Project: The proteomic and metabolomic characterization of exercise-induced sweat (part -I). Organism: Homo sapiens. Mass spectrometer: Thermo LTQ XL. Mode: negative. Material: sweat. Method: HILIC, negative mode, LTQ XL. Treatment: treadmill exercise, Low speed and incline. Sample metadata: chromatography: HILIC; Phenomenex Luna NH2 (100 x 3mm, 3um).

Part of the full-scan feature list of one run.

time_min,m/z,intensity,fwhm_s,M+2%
3.22,106.041,2.4e5,9,-
3.22,247.042,2.6e4,1,-
3.29,186.799,3.4e4,1,-
3.42,257.070,8.2e4,8,-
3.42,247.041,5.2e4,7,-
3.44,154.058,6.9e4,4,-
3.44,100.961,4.4e4,8,-
3.44,102.957,2.2e4,2,-
3.45,193.054,4.3e4,10,-
3.45,128.960,4.0e4,5,-
3.47,186.811,2.6e4,2,-
3.54,129.056,2.4e4,3,-
3.58,186.803,3.2e4,4,-
3.63,128.960,2.8e4,2,-
3.66,247.041,3.6e4,5,-
3.70,193.054,4.4e4,6,-
3.71,257.071,7.3e4,4,-
3.73,129.056,2.7e4,3,-
3.79,129.056,2.3e4,2,-
3.81,186.794,2.6e4,2,-
3.82,186.810,2.9e4,2,-
3.83,118.931,2.5e4,2,-
3.87,214.919,3.6e4,4,-
3.93,214.919,4.1e4,15,-
3.94,118.931,3.5e4,4,-
3.94,380.843,4.2e4,7,-
3.95,128.960,4.0e6,24,-
3.96,212.921,3.3e5,19,-
4.00,296.883,1.4e5,18,-
4.00,130.958,3.0e5,23,-
4.02,186.815,3.2e4,4,-
4.05,128.036,4.2e4,6,-
4.05,106.041,2.6e5,1,-
4.05,380.843,5.7e4,7,-
4.06,129.963,1.0e5,19,-
4.22,274.056,5.6e4,6,-
4.22,128.036,3.4e4,3,-
4.44,128.036,3.1e4,1,-
4.47,128.036,3.6e4,3,-
4.49,129.056,2.3e4,1,-
4.53,186.809,3.1e4,2,-
4.58,137.010,2.1e4,2,-
4.59,129.056,2.6e4,4,-
4.60,196.947,3.2e4,1,-
4.61,186.814,2.9e4,2,-
4.65,112.997,4.7e4,1,-
4.65,128.036,2.7e4,3,-
4.66,113.989,2.8e5,16,-
4.66,157.012,7.3e4,12,-
4.67,520.914,6.1e4,3,-
4.68,248.961,1.0e6,13,-
4.69,316.948,4.7e5,13,-
4.70,520.909,7.6e4,6,-
4.70,112.986,1.3e7,16,-
4.71,384.936,2.3e5,10,-
4.71,181.977,6.1e4,14,-
4.71,452.923,1.5e5,10,-
4.72,180.973,1.6e6,14,-
4.72,114.990,9.7e4,12,-
4.75,249.965,5.1e4,10,-
4.75,186.816,3.5e4,2,-
4.85,186.816,3.5e4,1,-
4.88,186.800,3.3e4,2,-
4.99,186.800,2.9e4,2,-
5.05,129.055,2.4e4,2,-
5.08,128.960,1.2e5,31,-
5.17,186.809,2.8e4,3,-
5.23,113.990,3.0e4,2,-
5.25,248.960,2.9e4,3,-
5.32,129.056,2.7e4,2,-
5.37,129.056,2.3e4,3,-
5.42,129.056,2.2e4,1,-
5.46,186.793,2.1e4,1,-
5.48,123.062,8.8e4,8,-
5.48,118.051,5.5e4,4,-
5.48,193.054,2.9e4,5,-
5.49,113.989,2.0e4,2,-
5.50,257.070,5.9e4,5,-
5.53,180.974,3.1e4,1,-
5.54,129.056,2.7e4,2,-
5.58,180.973,2.9e4,3,-
5.71,257.069,2.2e4,1,-
5.72,118.051,2.6e4,2,-
5.73,129.056,2.6e4,5,-
5.73,180.973,2.3e4,1,-
5.74,186.814,3.3e4,2,-
5.76,118.052,2.6e4,1,-
5.78,176.030,3.0e4,4,-
5.79,186.820,2.8e4,2,-
5.79,172.023,8.4e4,4,-
5.80,104.036,7.8e5,4,-
5.80,108.043,2.5e5,4,-
5.81,131.047,4.8e4,3,-
5.82,118.051,2.8e4,2,-
5.85,145.062,3.1e4,2,-
5.87,166.016,2.2e4,2,-
5.89,186.818,2.4e4,1,-
5.90,118.051,3.2e4,3,-
5.93,248.960,2.6e4,3,-
5.93,180.974,3.0e4,5,-
